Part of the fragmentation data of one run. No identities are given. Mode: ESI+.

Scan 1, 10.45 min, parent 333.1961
81.0713[24.9%]
109.0648[20.6%]
119.0850[21.7%]
137.0596[100.0%]
145.1021[20.5%]
159.1178[45.3%]
175.1114[19.1%]
187.1450[21.4%]
227.1446[28.4%]
269.1866[24.1%]

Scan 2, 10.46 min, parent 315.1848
81.0690[46.9%]
137.0594[100.0%]
145.1003[56.4%]
157.1005[69.8%]
159.1175[85.5%]
175.1125[91.8%]
185.0976[52.6%]
187.1484[54.3%]
227.1431[68.7%]
297.1847[47.3%]

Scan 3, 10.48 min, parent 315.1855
81.0696[59.0%]
119.0852[46.1%]
137.0599[100.0%]
145.1025[38.7%]
157.1023[52.7%]
159.1180[54.7%]
175.1154[54.2%]
185.0945[56.8%]
187.1484[49.5%]
227.1415[58.2%]

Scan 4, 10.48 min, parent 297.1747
95.0878[19.4%]
157.0979[22.6%]
195.1111[38.2%]
209.1362[18.7%]
211.1500[18.3%]
227.1459[18.8%]
251.1798[100.0%]
252.1805[23.1%]
269.1877[50.7%]
279.1774[18.0%]

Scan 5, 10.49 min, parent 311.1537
211.1127[15.0%]
225.1249[30.5%]
235.1129[16.5%]
236.1195[14.0%]
238.1015[34.6%]
251.1078[24.2%]
253.1225[100.0%]
254.1286[25.0%]
265.1564[24.3%]
293.1586[16.8%]

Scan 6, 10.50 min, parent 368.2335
119.0848[31.1%]
137.0593[100.0%]
159.1164[57.7%]
175.1125[29.7%]
187.1481[54.7%]
227.1410[39.7%]
251.1801[38.4%]
269.1909[46.0%]
279.1729[84.1%]
297.1868[90.9%]

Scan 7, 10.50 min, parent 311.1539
210.1032[13.4%]
211.1107[18.0%]
223.1117[17.0%]
225.1285[39.2%]
235.1150[19.1%]
238.1011[40.5%]
253.1247[100.0%]
254.1251[21.8%]
265.1576[26.3%]
293.1504[13.5%]

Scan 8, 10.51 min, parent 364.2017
105.0685[21.9%]
113.0259[16.6%]
137.0599[18.3%]
225.1283[38.9%]
253.1215[100.0%]
254.1242[16.8%]
265.1605[26.5%]
283.1689[36.6%]
293.1540[43.6%]
311.1636[60.0%]

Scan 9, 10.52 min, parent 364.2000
105.0699[18.2%]
113.0257[18.2%]
199.1120[19.7%]
225.1282[24.3%]
241.1218[21.8%]
253.1217[100.0%]
265.1596[29.8%]
283.1706[40.4%]
293.1528[56.7%]
311.1638[52.1%]

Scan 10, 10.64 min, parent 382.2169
137.0596[77.9%]
225.1282[29.5%]
227.1458[36.1%]
269.1530[42.0%]
283.1695[64.0%]
285.1532[60.8%]
287.1635[27.5%]
311.1661[46.6%]
329.1723[73.8%]
347.1846[100.0%]

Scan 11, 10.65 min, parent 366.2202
113.0248[22.9%]
137.0559[39.9%]
175.1096[34.9%]
185.1259[28.9%]
199.1104[25.5%]
203.1420[30.2%]
239.1478[27.0%]
267.1726[54.5%]
295.1711[39.3%]
313.1776[100.0%]

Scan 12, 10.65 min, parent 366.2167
95.0840[16.9%]
135.0806[19.8%]
137.0583[32.1%]
175.1115[34.2%]
199.1143[17.6%]
239.1430[31.0%]
267.1741[45.3%]
295.1712[46.6%]
313.1827[100.0%]
314.1823[27.1%]

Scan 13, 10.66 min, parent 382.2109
137.0590[75.8%]
227.1419[40.9%]
265.1523[24.5%]
283.1746[62.6%]
285.1480[37.9%]
287.1631[32.6%]
311.1619[68.6%]
329.1747[80.4%]
347.1861[100.0%]
348.1815[27.8%]

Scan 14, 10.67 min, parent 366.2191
137.0600[44.2%]
173.0974[27.8%]
199.1090[25.9%]
227.1404[31.1%]
239.1435[26.3%]
267.1731[62.6%]
285.1732[23.9%]
295.1641[45.7%]
313.1791[100.0%]
314.1805[35.2%]

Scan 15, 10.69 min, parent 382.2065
137.0585[50.3%]
227.1440[29.4%]
243.1390[32.0%]
283.1685[58.9%]
284.1702[35.6%]
285.1455[92.1%]
287.1635[38.8%]
311.1656[37.2%]
329.1783[99.0%]
347.1829[100.0%]

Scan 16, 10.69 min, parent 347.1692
113.0237[56.8%]
173.0962[48.4%]
185.0961[64.8%]
215.1444[62.7%]
227.1430[100.0%]
241.1197[47.1%]
243.1359[51.0%]
269.1544[58.2%]
283.1688[58.8%]
285.1497[52.1%]

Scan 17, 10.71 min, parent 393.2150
119.0838[13.6%]
269.1877[21.9%]
287.1983[17.4%]
358.0726[13.5%]
361.0544[28.3%]
362.0592[20.5%]
375.0714[17.8%]
376.0725[62.3%]
377.0836[35.7%]
391.1013[100.0%]

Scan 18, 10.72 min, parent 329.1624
81.0706[26.0%]
95.0865[25.9%]
107.0864[22.3%]
121.0647[21.4%]
135.0803[26.4%]
137.0589[100.0%]
151.0749[80.6%]
173.0958[19.7%]
175.1104[22.9%]
255.1041[20.3%]

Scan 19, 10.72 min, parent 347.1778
113.0239[41.7%]
185.0977[42.3%]
215.1441[37.5%]
227.1434[100.0%]
241.1236[64.5%]
243.1374[35.4%]
265.1601[33.9%]
267.1763[50.1%]
283.1650[51.8%]
285.1504[34.5%]

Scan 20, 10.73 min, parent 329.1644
81.0701[32.6%]
113.0229[43.2%]
121.0642[22.6%]
135.0800[33.6%]
137.0598[100.0%]
151.0763[60.4%]
175.0779[21.3%]
177.0904[21.5%]
191.1033[26.1%]
227.1420[21.6%]

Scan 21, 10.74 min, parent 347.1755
137.0594[27.7%]
173.0940[29.0%]
185.0962[39.6%]
215.1400[28.3%]
227.1435[100.0%]
241.1218[42.2%]
241.1555[47.3%]
265.1576[30.6%]
269.1509[48.2%]
283.1646[40.7%]

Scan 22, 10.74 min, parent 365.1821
119.0831[31.0%]
137.0594[98.1%]
151.0760[30.0%]
217.1541[27.3%]
227.1436[100.0%]
228.1469[24.8%]
285.1467[56.2%]
287.1638[29.5%]
295.1700[27.4%]
313.1828[32.9%]

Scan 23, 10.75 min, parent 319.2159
81.0705[93.8%]
93.0698[58.4%]
95.0852[83.4%]
105.0703[44.4%]
107.0868[38.8%]
111.0793[39.6%]
119.0857[46.0%]
121.1012[100.0%]
161.1312[33.1%]
189.1625[68.0%]

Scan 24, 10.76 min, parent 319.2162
81.0697[89.8%]
93.0704[73.8%]
95.0858[92.4%]
105.0710[47.0%]
111.0801[43.3%]
119.0868[52.1%]
121.1014[100.0%]
133.1006[39.4%]
161.1324[46.1%]
189.1631[94.0%]

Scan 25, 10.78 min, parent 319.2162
81.0696[92.2%]
93.0698[72.7%]
95.0853[100.0%]
105.0703[46.2%]
109.1018[34.7%]
111.0806[35.5%]
119.0850[47.5%]
121.1009[77.6%]
161.1321[32.7%]
189.1634[54.3%]

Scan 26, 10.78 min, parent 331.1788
81.0703[26.0%]
93.0681[27.9%]
113.0246[24.8%]
135.0817[32.3%]
137.0581[100.0%]
159.1153[25.9%]
175.1124[34.2%]
185.0973[51.5%]
227.1418[27.1%]
295.1659[22.7%]

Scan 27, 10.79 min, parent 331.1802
81.0687[31.4%]
105.0711[28.0%]
135.0786[27.1%]
137.0605[100.0%]
159.1197[28.9%]
173.0957[27.7%]
175.1137[38.8%]
185.0959[61.2%]
215.1420[28.8%]
227.1419[35.2%]

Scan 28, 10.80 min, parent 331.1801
81.0700[35.0%]
105.0702[32.5%]
113.0232[34.4%]
131.0857[30.0%]
137.0594[100.0%]
159.1189[32.3%]
173.1323[29.5%]
175.1110[45.6%]
185.0970[66.3%]
227.1396[47.9%]

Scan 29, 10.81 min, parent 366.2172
137.0603[73.4%]
159.1141[18.4%]
175.1112[33.5%]
185.1004[18.4%]
215.1397[20.5%]
227.1447[42.4%]
253.1559[15.5%]
295.1677[34.3%]
313.1786[56.2%]
331.1908[100.0%]

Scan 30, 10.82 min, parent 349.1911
105.0710[29.3%]
113.0220[30.8%]
137.0598[100.0%]
145.1004[27.3%]
173.1324[27.5%]
175.1117[54.5%]
185.0965[53.4%]
215.1441[35.1%]
227.1423[53.3%]
295.1693[34.0%]

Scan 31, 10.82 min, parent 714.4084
313.1773[2.5%]
331.1906[100.0%]
332.1913[13.5%]
333.2012[2.8%]
349.2010[87.4%]
350.2008[22.3%]
351.2079[4.0%]
366.2274[23.5%]
367.2283[5.2%]

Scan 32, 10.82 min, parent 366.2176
137.0586[76.0%]
173.1290[18.0%]
175.1107[46.8%]
217.1621[23.3%]
227.1422[39.5%]
271.1665[24.7%]
295.1650[48.9%]
313.1788[66.7%]
331.1881[100.0%]
332.1949[27.8%]

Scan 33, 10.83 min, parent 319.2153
81.0696[79.7%]
93.0699[84.1%]
95.0852[100.0%]
105.0692[38.2%]
109.1011[34.1%]
111.0803[41.5%]
119.0853[49.1%]
121.1013[94.4%]
161.1323[38.0%]
189.1631[59.2%]

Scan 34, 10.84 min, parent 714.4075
313.1778[2.8%]
331.1895[100.0%]
332.1943[19.5%]
333.1982[2.9%]
349.2005[97.3%]
350.2023[20.4%]
351.2104[4.7%]
366.2270[25.8%]
367.2300[5.3%]

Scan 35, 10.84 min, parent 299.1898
81.0692[51.1%]
93.0703[61.4%]
95.0847[79.6%]
105.0698[73.1%]
107.0847[70.6%]
119.0848[58.3%]
121.1014[100.0%]
145.0991[65.2%]
159.1186[58.3%]
161.1316[49.3%]

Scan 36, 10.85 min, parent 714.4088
313.1835[2.3%]
331.1894[100.0%]
332.1942[18.5%]
333.1989[3.9%]
349.2004[94.3%]
350.2052[17.8%]
351.2119[4.7%]
366.2292[22.2%]
367.2314[4.8%]

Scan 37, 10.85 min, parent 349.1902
105.0691[31.3%]
113.0248[32.1%]
137.0600[100.0%]
145.1023[25.4%]
147.1168[26.4%]
175.1107[56.4%]
185.0960[44.3%]
227.1430[55.6%]
295.1678[41.1%]
313.1796[30.5%]

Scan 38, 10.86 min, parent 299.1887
81.0689[57.1%]
93.0697[84.3%]
95.0852[68.0%]
105.0689[56.2%]
107.0844[68.0%]
119.0840[57.8%]
121.1018[100.0%]
133.1010[66.1%]
145.0999[67.9%]
161.1294[51.1%]

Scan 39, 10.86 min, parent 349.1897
105.0698[29.8%]
137.0595[100.0%]
147.1173[29.1%]
173.1316[25.9%]
175.1117[52.6%]
185.0959[51.4%]
215.1445[27.1%]
227.1431[57.7%]
295.1685[36.9%]
313.1776[29.1%]

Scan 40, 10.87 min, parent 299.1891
67.0527[36.9%]
81.0714[51.7%]
93.0688[100.0%]
95.0859[94.7%]
105.0697[49.3%]
107.0854[48.1%]
119.0859[41.9%]
121.0997[72.8%]
145.1008[53.5%]
159.1138[55.1%]

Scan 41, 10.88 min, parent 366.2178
137.0600[62.7%]
173.0941[24.8%]
175.1113[34.4%]
185.0965[38.4%]
225.1276[19.1%]
227.1435[65.1%]
267.1746[26.1%]
295.1702[72.7%]
313.1793[57.0%]
331.1874[100.0%]

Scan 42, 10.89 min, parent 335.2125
95.0486[100.0%]
95.0858[67.5%]
105.0688[49.3%]
107.0854[54.9%]
119.0852[77.2%]
121.0633[58.9%]
135.0804[97.3%]
145.1010[61.7%]
159.1133[54.3%]
175.1104[49.2%]

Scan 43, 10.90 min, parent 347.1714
113.0226[48.8%]
137.0607[87.3%]
159.1191[38.0%]
175.1106[47.1%]
185.0965[54.0%]
215.1422[50.9%]
227.1416[100.0%]
243.1345[48.6%]
269.1528[62.0%]
283.1702[52.9%]

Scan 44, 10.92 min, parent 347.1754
137.0591[64.8%]
175.1085[51.7%]
185.0968[70.8%]
197.1306[56.7%]
227.1393[100.0%]
243.1366[64.0%]
269.1503[64.2%]
283.1692[45.6%]
285.1808[54.1%]
295.1688[69.5%]

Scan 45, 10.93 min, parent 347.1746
137.0611[38.3%]
159.1161[38.7%]
185.0940[43.6%]
215.1407[60.5%]
227.1414[100.0%]
243.1404[49.1%]
269.1531[52.6%]
283.1699[38.0%]
285.1831[64.3%]
295.1678[43.2%]

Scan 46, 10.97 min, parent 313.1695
95.0859[5.7%]
173.0961[12.1%]
175.1131[10.6%]
185.0945[8.0%]
187.1067[5.3%]
211.1122[6.8%]
227.1414[7.6%]
267.1732[100.0%]
268.1780[23.6%]
295.1693[12.4%]

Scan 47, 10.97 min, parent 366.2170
137.0605[18.2%]
173.0954[38.0%]
175.1130[44.0%]
203.1410[15.6%]
227.1392[19.0%]
267.1741[100.0%]
268.1790[25.7%]
277.1577[16.0%]
295.1701[59.3%]
313.1786[48.1%]

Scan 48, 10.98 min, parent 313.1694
95.0859[6.0%]
173.0974[12.5%]
175.1128[8.2%]
185.0964[7.5%]
225.1254[7.1%]
227.1443[9.4%]
249.1630[5.0%]
267.1738[100.0%]
268.1790[21.0%]
295.1691[13.1%]

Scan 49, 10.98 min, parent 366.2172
137.0597[16.4%]
173.0958[31.9%]
175.1108[44.9%]
203.1430[13.8%]
227.1423[11.0%]
267.1749[100.0%]
268.1770[24.4%]
277.1613[13.5%]
295.1695[36.0%]
313.1804[36.4%]

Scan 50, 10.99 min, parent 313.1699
173.0956[12.2%]
175.1121[9.6%]
185.0981[5.1%]
225.1245[6.4%]
227.1390[6.3%]
239.1391[7.2%]
267.1747[100.0%]
268.1774[15.5%]
277.1575[4.9%]
295.1686[12.7%]

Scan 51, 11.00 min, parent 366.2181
137.0587[23.1%]
173.0952[39.6%]
175.1122[51.3%]
203.1439[12.1%]
225.1269[10.9%]
267.1746[100.0%]
268.1779[25.5%]
277.1568[18.3%]
295.1691[35.0%]
313.1798[40.2%]

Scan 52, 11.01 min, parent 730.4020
313.1773[97.2%]
314.1801[22.4%]
331.1942[47.0%]
347.1859[100.0%]
348.1876[25.9%]
349.1969[16.3%]
366.2247[56.1%]
367.2316[15.9%]
382.2226[73.7%]
383.2239[15.5%]

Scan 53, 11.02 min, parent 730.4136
313.1807[100.0%]
314.1808[20.9%]
331.1885[28.4%]
332.1917[21.0%]
347.1852[86.4%]
348.1880[22.8%]
349.1968[14.7%]
366.2227[43.0%]
382.2221[61.0%]
383.2294[11.2%]

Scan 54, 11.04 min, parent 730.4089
313.1808[71.5%]
314.1831[17.7%]
331.1934[30.8%]
347.1847[100.0%]
348.1861[16.4%]
366.2290[48.5%]
380.2072[8.6%]
381.2140[6.8%]
382.2227[47.4%]
383.2276[22.5%]

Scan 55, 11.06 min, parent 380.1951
137.0589[31.9%]
173.0955[24.8%]
227.1415[26.8%]
267.1728[25.6%]
283.1710[36.9%]
285.1475[100.0%]
286.1442[22.2%]
311.1647[45.9%]
329.1784[38.3%]
347.1879[45.1%]

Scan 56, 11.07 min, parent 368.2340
147.1183[35.5%]
173.0978[50.2%]
175.1144[33.1%]
189.1638[49.3%]
239.1420[36.5%]
247.1610[42.8%]
267.1755[38.5%]
297.1852[40.9%]
315.1921[100.0%]
333.2046[49.0%]

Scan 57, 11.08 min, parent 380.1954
137.0602[20.5%]
227.1409[19.3%]
269.1491[18.3%]
283.1644[34.5%]
285.1483[100.0%]
286.1528[14.1%]
311.1663[20.1%]
327.1623[29.0%]
329.1737[41.0%]
347.1860[45.6%]

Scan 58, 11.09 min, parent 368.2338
147.1178[41.2%]
173.0966[68.2%]
175.1113[40.3%]
189.1614[39.0%]
239.1472[36.3%]
247.1694[63.5%]
267.1758[40.0%]
297.1847[55.0%]
315.1968[100.0%]
333.2085[49.7%]

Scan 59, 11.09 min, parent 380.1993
243.1372[12.6%]
269.1591[10.1%]
283.1696[28.9%]
285.1479[100.0%]
286.1494[16.9%]
311.1615[39.3%]
327.1599[29.2%]
329.1756[31.3%]
345.1689[13.6%]
347.1857[53.5%]

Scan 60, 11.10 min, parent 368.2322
147.1148[52.8%]
173.0956[99.6%]
189.1638[39.8%]
239.1412[77.1%]
247.1705[58.5%]
269.1878[39.3%]
287.1984[43.6%]
297.1850[63.3%]
315.1973[100.0%]
333.2047[50.2%]

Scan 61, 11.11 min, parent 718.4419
315.1968[40.6%]
316.2017[7.9%]
331.1918[8.5%]
333.2033[24.8%]
335.2244[9.5%]
351.2154[75.8%]
352.2207[18.9%]
368.2412[100.0%]
369.2469[25.9%]
370.2469[7.6%]

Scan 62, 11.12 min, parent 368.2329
147.1146[26.1%]
173.0953[56.2%]
227.1425[24.9%]
239.1442[66.8%]
243.1414[25.3%]
247.1699[27.3%]
269.1909[29.2%]
297.1867[41.8%]
315.1953[100.0%]
333.2070[26.1%]

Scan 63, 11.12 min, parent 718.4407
315.1972[66.9%]
316.1954[21.2%]
333.2064[46.6%]
349.2013[10.9%]
351.2154[98.3%]
352.2257[31.3%]
366.2246[13.7%]
368.2474[100.0%]
369.2448[27.2%]
370.2455[13.2%]

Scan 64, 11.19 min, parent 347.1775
105.0711[38.7%]
173.1318[42.3%]
185.1003[41.7%]
201.1263[52.7%]
203.1433[100.0%]
215.1428[41.4%]
227.1406[51.6%]
243.1400[42.1%]
269.1557[40.0%]
283.1676[43.2%]

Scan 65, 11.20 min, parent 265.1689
105.0695[100.0%]
119.0857[24.9%]
121.0659[25.6%]
121.1009[53.4%]
133.0985[31.2%]
135.0811[22.2%]
145.1056[27.0%]
147.1174[29.7%]
163.1139[35.1%]
173.0972[25.1%]

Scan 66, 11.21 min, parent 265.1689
81.0699[21.1%]
95.0858[20.4%]
105.0704[100.0%]
107.0838[26.8%]
119.0851[35.3%]
121.0638[39.3%]
121.1004[57.4%]
145.1010[41.5%]
147.1174[51.9%]
163.1134[26.1%]

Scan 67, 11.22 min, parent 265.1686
105.0694[100.0%]
107.0857[27.5%]
119.0854[34.2%]
121.0655[34.7%]
121.1007[43.1%]
135.1179[19.7%]
145.1007[22.9%]
147.1164[37.6%]
163.1111[32.0%]
201.1643[24.1%]

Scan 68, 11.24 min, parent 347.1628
113.0229[58.0%]
137.0577[39.6%]
173.1306[42.0%]
203.1412[59.0%]
215.1390[49.8%]
227.1427[100.0%]
243.1350[42.4%]
265.1571[39.7%]
269.1532[63.7%]
283.1719[54.7%]

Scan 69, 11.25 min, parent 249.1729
81.0708[52.0%]
91.0543[25.0%]
93.0687[71.1%]
95.0856[32.3%]
105.0702[21.0%]
107.0860[33.3%]
119.0843[22.3%]
121.1019[100.0%]
133.1021[35.5%]
189.1624[70.0%]

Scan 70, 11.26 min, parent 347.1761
113.0231[55.6%]
173.0947[52.6%]
185.0943[58.1%]
215.1432[50.4%]
227.1452[98.9%]
243.1403[48.9%]
265.1561[51.8%]
269.1502[100.0%]
283.1718[76.3%]
285.1483[56.8%]

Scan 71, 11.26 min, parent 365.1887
137.0583[42.4%]
159.1155[17.2%]
165.0550[31.5%]
201.1279[25.8%]
219.1334[19.4%]
227.1430[21.3%]
269.1624[24.8%]
283.1630[16.0%]
287.1631[100.0%]
288.1801[16.8%]

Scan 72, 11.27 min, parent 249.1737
79.0551[27.4%]
81.0696[78.3%]
93.0698[100.0%]
95.0876[28.8%]
105.0701[28.1%]
107.0854[60.7%]
119.0843[33.7%]
121.1018[89.3%]
133.1021[51.9%]
189.1644[59.3%]

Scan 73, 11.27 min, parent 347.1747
113.0229[57.0%]
137.0594[41.2%]
185.0969[38.5%]
197.1291[33.5%]
215.1465[47.6%]
227.1405[100.0%]
269.1542[56.2%]
283.1683[76.5%]
285.1473[41.3%]
311.1584[30.7%]

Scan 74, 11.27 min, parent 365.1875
113.0226[9.9%]
137.0610[15.2%]
159.1147[16.0%]
165.0562[31.9%]
189.1236[9.7%]
201.1232[13.3%]
227.1442[26.4%]
269.1552[36.4%]
287.1644[100.0%]
288.1648[22.9%]

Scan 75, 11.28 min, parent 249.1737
79.0544[26.4%]
81.0700[70.6%]
93.0698[69.2%]
95.0864[42.1%]
105.0693[28.7%]
107.0847[51.4%]
109.1012[21.5%]
121.1014[100.0%]
133.1014[48.5%]
189.1628[81.4%]

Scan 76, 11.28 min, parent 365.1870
113.0213[8.5%]
137.0620[14.9%]
159.1161[11.8%]
165.0560[32.9%]
175.1474[9.0%]
189.1258[9.7%]
227.1455[18.5%]
269.1528[33.0%]
287.1635[100.0%]
288.1681[24.5%]

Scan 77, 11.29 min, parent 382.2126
165.0570[14.1%]
227.1414[19.2%]
269.1531[14.9%]
283.1674[18.9%]
285.1477[18.3%]
287.1654[100.0%]
288.1677[22.9%]
311.1642[17.1%]
329.1745[18.0%]
347.1862[28.4%]

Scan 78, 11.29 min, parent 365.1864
97.0275[9.2%]
113.0237[8.6%]
137.0581[10.4%]
145.1005[9.6%]
159.1149[12.6%]
165.0536[40.9%]
227.1427[20.0%]
269.1530[38.9%]
287.1627[100.0%]
288.1664[19.5%]

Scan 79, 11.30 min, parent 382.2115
165.0541[12.5%]
227.1416[16.0%]
269.1550[13.7%]
283.1671[10.9%]
285.1470[14.6%]
287.1635[100.0%]
288.1663[21.3%]
311.1632[10.2%]
329.1723[9.6%]
347.1875[20.4%]

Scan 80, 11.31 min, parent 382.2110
165.0542[11.3%]
227.1432[15.6%]
269.1566[19.9%]
283.1683[15.8%]
285.1500[13.1%]
287.1638[100.0%]
288.1675[25.2%]
311.1677[11.9%]
329.1773[16.8%]
347.1866[25.3%]

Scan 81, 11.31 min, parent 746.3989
283.1753[5.7%]
287.1659[17.9%]
288.1659[5.0%]
305.1770[19.9%]
347.1836[84.8%]
348.1898[17.0%]
365.1951[100.0%]
366.2007[21.7%]
382.2210[70.8%]
383.2295[18.9%]

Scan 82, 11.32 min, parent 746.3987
287.1632[19.9%]
305.1766[19.1%]
329.1718[5.4%]
347.1861[76.7%]
348.1863[20.8%]
365.1949[100.0%]
366.1977[20.7%]
382.2220[70.4%]
383.2248[13.7%]
384.2371[5.5%]

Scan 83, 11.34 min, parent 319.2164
81.0696[94.4%]
93.0697[80.4%]
95.0857[100.0%]
105.0696[36.5%]
111.0809[44.9%]
119.0854[43.2%]
121.1013[66.2%]
161.1323[45.8%]
189.1658[43.0%]
191.1803[30.5%]

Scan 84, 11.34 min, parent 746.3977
287.1607[9.5%]
305.1762[21.8%]
329.1717[6.2%]
331.1876[5.8%]
347.1885[100.0%]
348.1879[31.3%]
365.1920[86.0%]
366.1998[23.6%]
382.2242[77.1%]
383.2286[13.3%]

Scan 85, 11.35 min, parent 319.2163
81.0695[82.7%]
93.0703[81.5%]
95.0854[100.0%]
105.0696[37.4%]
109.1009[41.1%]
111.0807[44.3%]
119.0860[44.9%]
121.1002[73.7%]
189.1646[50.7%]
191.1794[40.5%]

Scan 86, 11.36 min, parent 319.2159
81.0696[88.9%]
93.0699[73.1%]
95.0855[100.0%]
109.1017[38.4%]
111.0806[39.8%]
119.0849[43.7%]
121.1015[70.3%]
161.1343[31.2%]
189.1637[43.5%]
191.1800[33.9%]

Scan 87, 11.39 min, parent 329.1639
81.0690[21.5%]
95.0847[23.2%]
107.0836[24.2%]
109.0641[21.7%]
113.0240[28.4%]
135.0811[32.3%]
137.0601[84.0%]
151.0752[100.0%]
175.0765[22.6%]
177.0879[33.2%]

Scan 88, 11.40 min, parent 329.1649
81.0692[18.3%]
107.0866[15.0%]
113.0229[11.2%]
135.0809[26.8%]
137.0597[66.9%]
151.0759[100.0%]
159.1141[13.4%]
175.0765[19.6%]
177.0900[16.2%]
191.1042[25.5%]

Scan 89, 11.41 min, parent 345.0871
137.0591[33.7%]
151.0749[69.4%]
185.0948[31.4%]
227.1433[39.6%]
269.1531[40.7%]
283.1678[32.8%]
311.0530[32.1%]
312.0616[100.0%]
329.0644[57.2%]
330.0725[64.4%]

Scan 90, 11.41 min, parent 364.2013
113.0242[11.8%]
137.0607[58.2%]
151.0751[100.0%]
175.0759[11.1%]
177.0916[14.4%]
191.1032[22.0%]
217.1547[10.5%]
219.1373[12.1%]
283.1659[11.3%]
311.1630[14.4%]

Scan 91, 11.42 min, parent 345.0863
269.1526[18.1%]
284.0660[20.1%]
287.0558[39.3%]
295.0583[21.8%]
311.0546[29.8%]
312.0633[100.0%]
313.0645[26.5%]
315.0478[19.6%]
329.0669[54.5%]
330.0735[60.7%]

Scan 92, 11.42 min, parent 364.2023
137.0600[56.6%]
151.0755[100.0%]
163.0759[14.4%]
175.0782[15.0%]
177.0902[17.4%]
191.1075[23.9%]
217.1593[9.7%]
219.1404[10.6%]
283.1667[12.5%]
311.1631[11.4%]

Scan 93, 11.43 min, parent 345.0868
269.0460[14.8%]
284.0687[15.5%]
287.0543[30.2%]
295.0605[20.1%]
311.0544[24.2%]
312.0635[100.0%]
313.0649[18.2%]
315.0519[15.9%]
329.0659[54.7%]
330.0710[70.2%]

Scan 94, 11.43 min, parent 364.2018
113.0241[11.0%]
137.0591[53.0%]
151.0752[100.0%]
152.0811[12.8%]
175.0763[12.1%]
177.0904[19.3%]
191.1069[29.0%]
205.1246[11.4%]
219.1373[12.9%]
311.1640[17.1%]

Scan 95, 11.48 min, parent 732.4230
347.1853[100.0%]
348.1875[17.2%]
349.1993[6.1%]
351.2073[10.9%]
365.1887[5.7%]
368.2404[19.7%]
369.2460[8.1%]
382.2232[18.9%]
383.2472[6.9%]
387.1751[6.5%]

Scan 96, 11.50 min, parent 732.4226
331.1950[4.6%]
347.1860[100.0%]
348.1875[19.7%]
349.1901[5.1%]
351.2243[7.2%]
368.2402[21.8%]
368.3195[4.2%]
369.2524[6.8%]
382.2227[34.4%]
387.1831[6.7%]

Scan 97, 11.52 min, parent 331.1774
81.0701[25.3%]
105.0703[28.8%]
119.0862[18.8%]
135.0814[17.9%]
137.0615[26.7%]
151.0759[33.6%]
153.0568[23.5%]
159.1161[51.1%]
161.1336[100.0%]
162.1367[17.0%]

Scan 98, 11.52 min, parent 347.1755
151.0724[21.4%]
215.1414[23.7%]
227.1411[26.0%]
243.1384[22.8%]
269.1522[27.6%]
283.1721[24.4%]
312.0624[39.6%]
329.0659[21.1%]
330.0720[36.5%]
345.0975[100.0%]

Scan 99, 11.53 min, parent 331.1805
81.0695[26.0%]
105.0732[18.7%]
113.0272[18.1%]
135.0803[27.7%]
137.0631[18.7%]
151.0762[24.8%]
159.1153[57.7%]
161.1324[100.0%]
173.0968[21.7%]
271.1613[18.7%]

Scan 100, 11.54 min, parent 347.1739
151.0761[36.5%]
173.1299[27.9%]
185.0951[33.3%]
215.1432[45.1%]
227.1410[60.8%]
243.1373[31.2%]
269.1539[45.2%]
283.1674[50.1%]
312.0641[42.8%]
345.0952[100.0%]

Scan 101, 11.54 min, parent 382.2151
227.1437[22.4%]
243.1371[18.2%]
269.1572[17.9%]
283.1681[45.9%]
285.1508[48.9%]
293.1554[12.7%]
311.1646[36.3%]
329.1745[46.5%]
347.1842[100.0%]
348.1867[24.2%]

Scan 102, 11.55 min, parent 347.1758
137.0619[43.4%]
151.0733[51.3%]
185.0955[58.3%]
215.1432[64.1%]
227.1404[100.0%]
243.1356[50.4%]
265.1570[58.9%]
269.1543[75.9%]
283.1701[71.5%]
345.0964[92.3%]

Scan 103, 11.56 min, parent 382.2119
227.1446[33.1%]
243.1368[15.6%]
265.1582[14.4%]
269.1529[20.8%]
283.1699[43.2%]
285.1498[40.3%]
311.1641[49.0%]
329.1720[53.8%]
347.1862[100.0%]
348.1863[24.7%]

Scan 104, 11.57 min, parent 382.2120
227.1417[29.5%]
243.1374[23.4%]
269.1540[22.5%]
283.1693[60.2%]
285.1504[46.1%]
293.1544[22.6%]
311.1638[43.4%]
329.1721[58.3%]
347.1863[100.0%]
348.1867[23.7%]

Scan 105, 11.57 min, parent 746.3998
347.1861[100.0%]
348.1887[19.3%]
349.1961[2.4%]
365.2026[2.5%]
382.2229[30.0%]
383.2222[8.3%]

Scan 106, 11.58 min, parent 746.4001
347.1852[100.0%]
348.1856[20.1%]
349.1926[3.4%]
364.2089[2.1%]
365.1981[3.0%]
382.2242[31.0%]
383.2284[6.7%]

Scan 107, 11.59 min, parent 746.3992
347.1853[100.0%]
348.1884[18.9%]
349.1974[2.3%]
365.2253[2.3%]
382.2212[32.4%]
383.2249[8.6%]

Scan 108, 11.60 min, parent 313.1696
119.0848[28.2%]
121.0967[26.8%]
173.0945[36.5%]
185.0933[43.9%]
239.1514[32.0%]
267.1791[69.6%]
269.0829[34.5%]
295.1651[29.3%]
298.0816[100.0%]
299.0941[40.6%]

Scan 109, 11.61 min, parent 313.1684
81.0666[26.1%]
107.0861[26.4%]
121.0627[32.7%]
173.0954[55.6%]
185.0957[29.9%]
239.1500[48.6%]
240.1411[28.5%]
267.1768[71.2%]
267.2195[33.1%]
298.0843[100.0%]

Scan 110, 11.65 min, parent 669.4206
243.1497[5.0%]
271.2100[11.3%]
272.2228[3.7%]
281.1793[6.1%]
299.2007[100.0%]
300.2017[33.1%]
300.2503[7.3%]
315.1978[4.2%]
317.2101[44.6%]
318.2153[7.0%]

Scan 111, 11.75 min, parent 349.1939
105.0695[54.2%]
107.0842[23.1%]
113.0225[100.0%]
147.1203[39.5%]
159.1187[24.9%]
161.1360[24.1%]
227.1430[24.3%]
241.1238[29.4%]
267.1695[21.6%]
269.1518[22.6%]

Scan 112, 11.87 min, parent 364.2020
113.0234[25.7%]
137.0577[29.7%]
173.1348[30.6%]
227.1405[49.8%]
269.1522[68.3%]
283.1748[73.3%]
285.1443[47.1%]
311.1688[47.8%]
329.1738[100.0%]
347.1841[81.5%]

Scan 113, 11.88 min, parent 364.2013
137.0585[25.9%]
173.1294[27.0%]
227.1426[54.9%]
269.1536[73.0%]
283.1671[73.9%]
285.1460[37.8%]
287.1664[29.9%]
311.1669[50.0%]
329.1772[94.5%]
347.1859[100.0%]

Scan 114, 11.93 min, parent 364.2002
137.0605[21.4%]
215.1399[22.9%]
227.1421[61.2%]
269.1533[64.1%]
283.1693[52.1%]
285.1498[70.0%]
311.1613[39.6%]
329.1747[100.0%]
330.1765[22.7%]
347.1885[36.9%]

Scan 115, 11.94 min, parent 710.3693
269.1371[3.6%]
329.1765[4.5%]
331.1836[4.6%]
347.1847[49.3%]
348.1831[11.0%]
348.2599[3.9%]
364.2094[100.0%]
364.3490[3.3%]
365.2180[23.1%]
366.2212[3.5%]

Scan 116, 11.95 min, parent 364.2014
227.1409[57.8%]
241.1596[22.0%]
243.1395[25.9%]
269.1537[57.2%]
283.1687[63.6%]
285.1473[96.7%]
311.1611[47.5%]
329.1724[100.0%]
330.1768[22.7%]
347.1840[38.4%]

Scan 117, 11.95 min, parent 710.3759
283.1672[2.8%]
315.1849[2.1%]
329.1729[6.0%]
347.1866[45.1%]
347.3267[2.2%]
348.1906[8.3%]
349.2146[2.2%]
364.2112[100.0%]
365.2141[14.9%]
366.2275[4.2%]

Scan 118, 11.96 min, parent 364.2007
227.1428[73.7%]
243.1377[25.3%]
269.1539[72.9%]
283.1699[70.2%]
285.1474[94.0%]
286.1528[23.4%]
287.1611[25.4%]
311.1637[47.0%]
329.1746[100.0%]
347.1823[28.8%]

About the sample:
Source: Eremophila clarkei
Mass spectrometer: micrOTOF-Q II
Run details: phylogenetic clade: h12; setting: eremean; material: leaf extract
Data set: Plant tribe Myoporeae: 291 species and subspecies
